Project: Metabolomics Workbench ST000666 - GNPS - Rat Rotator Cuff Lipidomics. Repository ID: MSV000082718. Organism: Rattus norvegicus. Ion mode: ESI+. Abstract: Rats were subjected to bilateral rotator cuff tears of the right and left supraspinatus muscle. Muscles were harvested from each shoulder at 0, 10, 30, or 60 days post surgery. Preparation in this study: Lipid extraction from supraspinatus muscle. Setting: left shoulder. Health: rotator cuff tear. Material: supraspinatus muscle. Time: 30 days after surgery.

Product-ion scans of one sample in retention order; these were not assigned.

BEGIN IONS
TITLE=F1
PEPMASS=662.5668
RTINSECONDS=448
643.5285 100
589.4791 58
625.5190 47
616.1799 38
625.6071 28
662.5753 25
588.5339 19
645.5347 13
615.5021 9
311.2584 6
616.4989 6
557.1745 5
615.5233 5
354.2640 4
328.2498 4
616.1371 3
287.2370 3
316.2704 3
338.2761 3
339.2866 3
315.2682 3
643.5814 3
379.2840 3
549.5347 3
390.2987 2
627.5244 2
643.3282 2
643.6145 2
END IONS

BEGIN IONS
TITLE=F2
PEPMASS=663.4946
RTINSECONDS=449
663.4908 100
643.5343 84
589.4828 38
616.1805 35
625.5201 35
588.5287 25
645.5409 23
625.6065 19
339.2861 12
607.3854 11
627.5422 10
495.2659 10
589.5278 10
615.5035 10
616.5090 9
625.5556 9
557.1649 9
311.2575 8
618.6200 8
312.2514 7
646.5487 6
204.0853 6
607.3983 5
551.3483 5
264.2652 4
337.2670 4
337.2866 4
628.5361 4
END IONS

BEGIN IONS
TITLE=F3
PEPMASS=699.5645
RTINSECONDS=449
339.2903 100
684.5569 67
385.2758 19
667.5320 18
649.5214 14
311.2385 9
293.2257 7
601.5218 3
265.2527 3
227.1820 2
223.1474 2
663.4460 2
269.2263 2
171.1181 2
201.1651 1
337.2761 1
199.1479 1
237.1645 1
213.1620 1
251.1809 1
159.1186 1
267.2128 1
183.1187 1
215.1828 1
579.5425 1
197.1351 1
END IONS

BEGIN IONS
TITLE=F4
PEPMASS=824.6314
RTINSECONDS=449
631.5684 100
824.6233 70
772.5893 54
766.5712 15
184.0735 7
683.5879 5
361.2731 2
765.5377 1
406.3096 1
631.5139 1
END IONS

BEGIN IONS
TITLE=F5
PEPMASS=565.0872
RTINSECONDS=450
371.0544 100
195.0354 29
329.0062 12
565.0797 8
268.9489 4
294.9987 4
310.9983 3
353.0455 2
159.0138 2
177.0256 1
184.8587 1
END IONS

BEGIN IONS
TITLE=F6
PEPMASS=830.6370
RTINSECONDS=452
773.6504 100
632.5691 84
830.6464 72
184.0729 25
773.5817 21
631.5651 17
772.5840 15
647.5036 3
713.4576 2
755.6429 1
771.4864 1
773.4853 1
787.4962 1
END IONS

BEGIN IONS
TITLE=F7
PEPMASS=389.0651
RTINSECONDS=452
195.0364 100
371.0551 16
116.9681 12
389.0644 3
134.9789 2
152.9885 2
329.0080 2
END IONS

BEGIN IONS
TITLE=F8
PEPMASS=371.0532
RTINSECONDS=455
337.2740 100
195.0357 33
313.2742 30
371.0553 28
329.0080 8
116.9690 5
310.9971 4
268.9474 3
353.0455 3
263.2373 2
336.2224 2
184.8549 1
245.2218 1
355.0736 1
257.2502 1
312.2861 1
END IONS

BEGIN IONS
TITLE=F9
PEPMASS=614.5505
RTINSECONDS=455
537.4873 100
313.2753 80
337.2729 57
299.2581 52
371.0557 29
614.5551 22
195.0349 17
572.5262 17
555.4990 11
579.5233 6
572.5504 6
327.2884 6
285.2491 5
597.5115 4
329.0052 4
329.0196 4
572.4839 3
353.0460 3
257.2511 2
316.2863 2
310.9919 2
268.9457 2
184.8558 2
268.9828 2
337.3082 1
311.0047 1
579.3770 1
579.5002 1
END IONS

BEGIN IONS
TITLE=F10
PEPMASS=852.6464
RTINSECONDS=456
759.5737 100
852.6524 63
184.0726 24
746.6040 8
794.6884 2
185.0771 1
792.5243 1
758.5646 1
END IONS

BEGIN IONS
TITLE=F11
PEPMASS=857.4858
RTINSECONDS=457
857.4838 100
195.0363 55
852.6468 11
759.5704 5
116.9681 1
854.7695 1
184.0736 1
END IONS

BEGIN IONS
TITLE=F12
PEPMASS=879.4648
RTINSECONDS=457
857.4852 100
685.4362 87
879.4664 73
195.0362 29
819.5417 10
217.0178 9
END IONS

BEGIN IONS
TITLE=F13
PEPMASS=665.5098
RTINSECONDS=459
495.2671 100
551.3292 55
663.4564 41
439.2045 40
607.3934 38
609.3989 29
553.3380 19
383.1411 16
497.2718 16
496.2690 13
552.3323 8
327.0790 7
608.3966 7
440.2072 4
441.2133 3
311.2944 2
309.2805 2
312.3020 2
310.2789 2
384.1453 1
END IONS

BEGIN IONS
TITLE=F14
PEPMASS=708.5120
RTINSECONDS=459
704.5593 100
313.2747 66
392.2935 36
708.5102 29
563.5411 13
663.4566 11
686.5651 10
669.5447 6
686.4373 6
607.3901 6
551.3293 4
651.5396 4
387.2903 4
294.3144 3
307.2965 3
339.2860 3
495.2675 3
436.2840 2
567.5574 2
239.2376 2
257.2472 1
439.2014 1
651.5156 1
704.3229 1
341.3040 1
END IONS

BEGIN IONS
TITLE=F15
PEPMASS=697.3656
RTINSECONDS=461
691.5262 100
669.5469 17
697.3679 10
664.4554 2
664.6085 1
496.2800 1
END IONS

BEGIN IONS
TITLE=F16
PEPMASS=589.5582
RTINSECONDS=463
563.5048 100
217.0188 62
563.5536 14
411.0446 10
307.3011 10
265.2687 6
264.2738 5
251.2373 3
149.1337 3
289.2896 3
135.1158 2
81.0710 2
411.3117 1
95.0855 1
97.0637 1
563.2643 1
END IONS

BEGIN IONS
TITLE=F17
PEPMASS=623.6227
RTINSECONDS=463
602.5197 100
620.5365 22
620.5956 14
563.5038 12
623.6213 8
264.2657 6
602.5861 5
313.2749 4
528.4902 4
290.2572 4
598.5398 3
339.2874 3
325.2738 2
252.2653 2
342.3158 2
59.0626 2
589.5456 1
620.4543 1
340.2887 1
589.5146 1
337.2824 1
601.5200 1
546.4998 1
363.2863 1
289.2552 1
END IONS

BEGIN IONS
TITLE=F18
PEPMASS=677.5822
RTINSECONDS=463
602.5252 100
620.5340 40
563.4987 22
623.6204 20
380.2908 13
617.1765 11
620.5920 11
600.5062 9
379.2831 8
589.5547 8
264.2729 6
623.5096 6
660.5193 5
59.0628 5
313.2795 5
598.5442 5
528.4823 5
579.5373 4
314.2771 4
590.5876 4
546.4957 3
339.2922 3
572.4729 2
320.2649 2
261.2395 2
266.2506 2
382.2995 2
290.2560 2
END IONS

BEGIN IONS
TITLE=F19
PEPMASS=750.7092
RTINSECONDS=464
730.5750 100
339.2911 59
392.2933 25
589.5565 15
750.7092 13
184.0730 13
185.0754 4
294.3145 4
712.5677 3
367.3221 3
307.3003 3
387.2878 3
609.5278 3
361.2722 2
186.0767 2
364.2636 2
265.2519 2
462.2983 1
466.3412 1
390.2793 1
59.0641 1
602.5172 1
677.5570 1
END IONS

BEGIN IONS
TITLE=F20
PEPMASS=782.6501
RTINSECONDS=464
641.5871 100
184.0733 50
750.6248 30
730.5762 10
602.5870 9
390.3072 5
264.2687 4
750.7101 4
391.3109 3
392.2926 3
620.5993 3
389.3036 3
393.2969 2
780.0974 2
723.4916 2
END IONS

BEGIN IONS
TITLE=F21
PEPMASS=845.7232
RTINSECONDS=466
835.6680 100
776.5948 50
652.6006 39
787.6696 30
184.0729 10
787.6053 6
845.7176 5
END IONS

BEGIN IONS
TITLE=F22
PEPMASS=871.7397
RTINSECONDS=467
813.6860 100
871.7352 25
184.0725 21
787.6700 19
835.6695 14
845.6882 6
787.6093 6
776.5950 5
652.5988 4
845.5660 1
END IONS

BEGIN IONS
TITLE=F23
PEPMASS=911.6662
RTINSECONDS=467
911.6545 100
813.6855 99
871.7329 13
184.0729 11
871.6865 9
787.6697 5
554.3296 3
835.6661 3
792.5612 2
762.5463 1
787.6125 1
795.6744 1
852.5803 1
776.5873 1
613.4089 1
END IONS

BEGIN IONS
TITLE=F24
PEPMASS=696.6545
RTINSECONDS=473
696.6506 100
311.2942 26
385.2736 18
313.2728 17
642.5220 15
551.5068 10
581.5419 5
607.4774 5
642.5854 5
642.6154 4
577.5241 3
607.5747 2
339.2188 2
607.5367 1
423.3134 1
694.4466 1
633.4892 1
387.2864 1
339.3036 1
310.3163 1
633.4719 1
625.5216 1
311.2531 1
321.2094 1
549.3383 1
495.2620 1
694.2548 1
636.4735 1
END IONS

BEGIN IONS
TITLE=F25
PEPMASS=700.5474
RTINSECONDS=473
696.6512 100
311.2936 29
700.5444 15
618.5184 15
696.4790 10
642.5248 9
385.2726 7
581.5438 6
551.5014 6
313.2742 5
696.5863 4
696.5357 3
355.2787 3
577.5137 3
607.4681 3
642.5840 2
607.5259 2
625.5323 2
607.5821 2
617.5293 1
642.6081 1
353.3024 1
310.3214 1
293.2230 1
321.2088 1
607.3945 1
339.2185 1
580.5432 1
END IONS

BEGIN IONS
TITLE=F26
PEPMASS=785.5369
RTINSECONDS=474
184.0724 100
633.5844 68
774.6116 62
766.6546 52
767.6603 33
604.6008 29
264.2696 19
725.5156 17
309.2782 13
601.5184 13
185.0767 10
605.6032 9
726.5073 9
602.5224 8
579.5374 8
644.6059 7
643.5984 7
217.0166 6
696.6690 6
783.0917 5
623.6174 5
766.5898 5
642.5867 5
586.5861 4
265.2751 4
588.6024 4
591.5037 3
392.3347 3
END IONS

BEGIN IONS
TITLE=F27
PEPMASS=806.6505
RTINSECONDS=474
806.6394 100
785.5901 97
784.5889 78
184.0722 37
767.6605 11
766.6573 9
785.6591 9
633.5827 8
774.6068 7
623.4966 7
747.4929 6
387.2887 6
415.3203 5
784.6653 4
605.6050 4
264.2666 4
604.6031 3
665.5845 3
392.2916 3
420.3218 3
602.5122 3
601.5096 3
725.5014 3
726.5063 2
774.6420 2
309.2824 2
185.0751 2
748.6046 2
END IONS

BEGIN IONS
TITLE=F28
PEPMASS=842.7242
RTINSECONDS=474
806.6447 100
184.0724 67
806.5685 50
784.5837 37
785.5882 30
747.4880 8
623.4986 5
839.9904 3
766.6545 3
767.6641 3
387.2921 3
415.3221 3
774.6144 3
633.5838 3
748.6175 2
665.5885 2
806.4522 2
804.1042 2
784.6865 2
END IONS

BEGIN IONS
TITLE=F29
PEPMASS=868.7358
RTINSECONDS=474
842.6656 100
806.6097 21
184.0725 17
868.7286 8
810.5984 8
784.5853 8
785.5851 2
END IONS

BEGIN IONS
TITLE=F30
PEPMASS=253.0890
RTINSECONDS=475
195.0359 100
59.0633 37
116.9680 33
253.0892 8
134.9776 3
152.9877 2
88.9369 2
END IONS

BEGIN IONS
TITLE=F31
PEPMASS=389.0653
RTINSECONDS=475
195.0357 100
339.2911 29
371.0542 21
116.9677 14
389.0640 6
134.9783 2
329.0072 2
152.9879 2
END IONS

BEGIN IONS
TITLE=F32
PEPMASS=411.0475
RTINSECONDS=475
217.0173 100
195.0352 85
371.0539 20
411.0463 12
339.2921 7
389.0684 4
329.0081 2
311.0037 1
389.3038 1
END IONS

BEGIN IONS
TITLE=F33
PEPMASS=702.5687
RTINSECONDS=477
667.5258 100
644.5309 75
702.5615 55
649.5168 30
617.5113 14
627.5342 11
644.5898 6
387.2932 5
667.6447 5
577.5289 5
355.2841 4
597.5004 4
407.3171 3
685.5510 3
312.2929 3
609.5366 2
429.3069 2
667.6021 2
339.2840 2
381.2998 2
667.6741 2
311.2382 2
409.3281 2
390.2773 2
405.2944 1
313.2717 1
649.5893 1
649.6304 1
END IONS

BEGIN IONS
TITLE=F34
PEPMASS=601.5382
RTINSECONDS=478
576.5716 100
601.5350 73
264.2691 62
594.5845 11
558.5613 9
282.2797 8
252.2687 5
313.2739 4
337.2716 2
311.2606 2
574.7429 2
566.5211 2
371.0557 2
312.3322 2
576.4825 1
577.5149 1
361.2737 1
339.2887 1
546.5834 1
546.5520 1
327.2901 1
END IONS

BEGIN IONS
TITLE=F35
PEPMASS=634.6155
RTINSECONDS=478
617.5127 100
634.6132 13
264.2672 4
616.6033 3
558.1593 1
615.5520 1
321.2115 1
339.2202 1
617.1901 1
604.6009 1
END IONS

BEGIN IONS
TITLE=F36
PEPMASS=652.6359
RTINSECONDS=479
379.2855 100
339.2906 81
355.2848 76
603.5364 67
575.5046 58
547.4725 20
381.3000 17
407.3165 17
263.2369 12
652.6289 11
353.2689 8
265.2519 5
635.5258 3
245.2267 3
239.2372 2
650.4890 2
634.6175 2
247.2426 2
149.1317 2
59.0625 2
313.2748 2
621.5490 2
638.5756 1
338.2225 1
163.1466 1
END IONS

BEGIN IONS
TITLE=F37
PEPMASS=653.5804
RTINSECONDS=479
379.2852 100
355.2850 78
380.2887 55
576.5061 52
575.5052 47
356.2880 41
548.4752 16
381.3005 15
407.3161 14
547.4734 14
311.2383 12
263.2371 10
382.3031 9
408.3203 8
635.5394 8
353.2715 7
603.5362 6
59.0628 6
385.2764 5
354.2712 4
264.2410 4
293.2262 4
651.4898 4
239.2371 4
245.2250 3
339.2910 3
636.5261 2
175.1479 2
END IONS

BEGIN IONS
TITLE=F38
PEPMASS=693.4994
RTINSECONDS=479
691.5291 100
688.5859 63
653.5547 60
671.5610 41
633.4780 37
339.2896 26
389.3048 23
59.0633 19
321.2104 19
691.5760 12
688.1962 10
339.2188 8
377.2366 7
315.2675 6
691.6562 5
576.5087 5
295.1949 4
674.5708 4
355.2689 4
379.2830 4
391.3137 3
341.2965 3
297.2576 3
600.5130 3
691.1641 3
313.2043 3
691.3408 3
691.3187 3
END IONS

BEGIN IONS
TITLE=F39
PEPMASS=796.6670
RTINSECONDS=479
789.6776 100
789.6249 69
796.6688 52
184.0725 36
693.5397 19
616.6053 7
691.5280 6
655.5652 4
693.4931 4
264.2673 4
633.4813 3
185.0756 3
671.5640 3
653.5510 2
634.6086 2
688.5950 2
788.6149 2
787.1847 2
737.5324 2
655.6010 1
737.4978 1
648.5334 1
648.6118 1
195.0346 1
618.6188 1
END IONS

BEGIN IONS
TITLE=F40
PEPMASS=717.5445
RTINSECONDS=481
684.2033 100
429.0860 19
359.0283 18
712.5928 17
717.5469 13
367.3193 11
355.0714 9
695.5566 4
385.2703 4
677.5299 3
418.9943 3
285.0101 2
311.2370 2
239.0922 2
225.0447 2
293.2264 2
678.5742 2
324.9886 2
475.0056 1
299.0792 1
712.5225 1
677.5630 1
184.0712 1
400.9842 1
447.1075 1
601.5416 1
59.0625 1
299.0632 1
END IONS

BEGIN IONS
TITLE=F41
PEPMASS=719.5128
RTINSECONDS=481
719.5148 100
684.2021 62
659.4932 36
321.2103 20
717.5482 18
429.0901 13
712.5872 12
359.0294 10
339.2198 7
367.3233 7
355.0689 5
184.0725 4
576.5019 3
712.2471 2
678.5661 2
677.5457 2
377.2289 2
418.9986 2
59.0635 2
695.5683 2
489.0568 1
599.4774 1
717.6071 1
717.6286 1
551.5059 1
717.4598 1
358.9838 1
643.5355 1
END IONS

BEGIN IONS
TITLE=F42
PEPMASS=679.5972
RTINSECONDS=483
645.5421 100
659.5014 65
382.3036 39
602.5237 38
380.2885 35
381.3003 31
379.2856 31
574.4940 16
408.3200 13
662.5419 13
643.5305 12
341.3070 10
407.3172 10
59.0632 7
287.2377 5
263.2389 5
627.5356 5
269.2281 3
264.2418 3
601.5167 3
361.2755 3
573.4871 2
265.2527 2
644.5259 2
528.4881 2
245.2275 2
381.2657 2
677.4851 2
END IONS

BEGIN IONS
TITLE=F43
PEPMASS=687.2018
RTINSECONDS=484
679.5676 100
687.2018 73
602.5218 21
645.5435 21
380.2881 19
382.3039 17
381.3008 15
379.2850 15
659.5005 15
574.4895 11
431.0856 8
432.0894 7
430.0919 6
408.3191 6
662.5424 5
407.3129 4
679.6527 4
358.0683 3
360.0269 3
362.0283 3
356.0721 3
357.0678 3
361.0272 2
429.0936 2
643.5297 2
343.0150 2
601.5203 2
359.0265 2
END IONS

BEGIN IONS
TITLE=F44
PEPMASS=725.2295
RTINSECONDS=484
687.2036 100
679.5684 46
725.2358 15
432.0888 11
602.5227 10
431.0887 10
645.5446 8
659.5114 7
430.0922 7
380.2875 7
574.4932 6
361.0273 6
665.0007 5
379.2824 5
362.0244 5
382.3048 5
662.5388 4
381.3030 4
59.0634 4
360.0312 4
356.0706 4
429.0873 4
359.0316 4
677.4319 3
357.0623 3
686.5195 3
679.6289 3
240.0919 3
END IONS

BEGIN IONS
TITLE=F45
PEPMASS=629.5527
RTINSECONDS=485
264.2701 100
262.2541 95
265.2730 31
611.5903 30
263.2566 30
610.5935 24
611.5415 19
387.2933 15
282.2798 14
313.2528 13
280.2643 13
287.2380 11
252.2700 9
598.5980 8
250.2538 7
281.2686 6
599.5958 5
361.2739 5
389.3058 5
269.2277 5
627.5649 5
337.2726 4
295.2418 3
END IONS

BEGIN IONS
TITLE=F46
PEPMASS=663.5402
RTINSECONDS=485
628.6058 100
646.5506 50
342.3093 43
341.3059 43
264.2691 30
262.2551 27
629.5514 16
646.6087 15
610.5923 14
362.2785 12
287.2378 9
628.5352 9
288.2410 9
361.2752 7
269.2269 7
282.2819 5
270.2304 4
203.1783 4
607.3984 4
280.2651 4
598.5999 4
551.3325 3
495.2692 3
204.1835 3
250.2538 3
252.2683 2
611.5427 2
387.2921 1
END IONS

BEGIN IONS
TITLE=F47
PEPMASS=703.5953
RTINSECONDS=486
669.5482 100
669.5988 34
668.5996 22
668.5335 4
666.6378 3
184.0724 1
END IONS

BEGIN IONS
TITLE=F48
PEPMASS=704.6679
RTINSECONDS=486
704.6694 100
669.5447 83
59.0637 17
668.5993 10
628.5997 3
668.5421 3
184.0727 2
666.6399 2
668.6365 2
313.2755 1
END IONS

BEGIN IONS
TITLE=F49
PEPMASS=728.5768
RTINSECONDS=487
728.5865 100
705.6725 63
704.6718 51
407.3176 32
669.5452 23
705.5526 9
623.5000 8
643.5284 6
711.5616 6
431.3156 5
705.6014 5
287.2396 5
703.5788 4
669.6135 4
668.5983 4
704.5689 3
203.1799 3
145.0858 3
337.2784 2
269.2268 2
628.6098 2
175.1501 2
263.2337 2
629.6180 2
646.6218 2
381.2999 2
623.5300 2
704.5389 2
END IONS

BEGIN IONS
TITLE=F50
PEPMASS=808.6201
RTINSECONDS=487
728.5836 100
407.3169 39
705.6696 30
704.6717 30
184.0736 23
389.3068 15
417.3391 14
669.5463 14
623.5052 10
667.6083 8
392.2944 7
431.3173 6
711.5577 6
420.3243 6
749.5089 6
625.5172 5
643.5284 5
669.5983 4
614.1899 3
749.6203 3
693.5468 3
704.5743 3
287.2400 3
705.5355 2
203.1797 2
269.2272 2
728.4084 2
705.5679 2
END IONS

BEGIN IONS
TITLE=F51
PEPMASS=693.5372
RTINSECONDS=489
693.5422 100
688.5939 77
629.5513 52
671.5623 36
341.3063 23
653.5507 21
367.3219 20
387.2916 20
664.5819 19
647.5677 9
313.2513 6
339.2903 5
337.2770 4
361.2941 4
688.1926 3
365.3053 3
578.5254 3
287.2385 3
688.4767 2
664.6214 2
686.4147 2
633.1572 2
361.2689 2
688.4317 2
339.3070 1
312.3036 1
59.0653 1
295.2386 1
END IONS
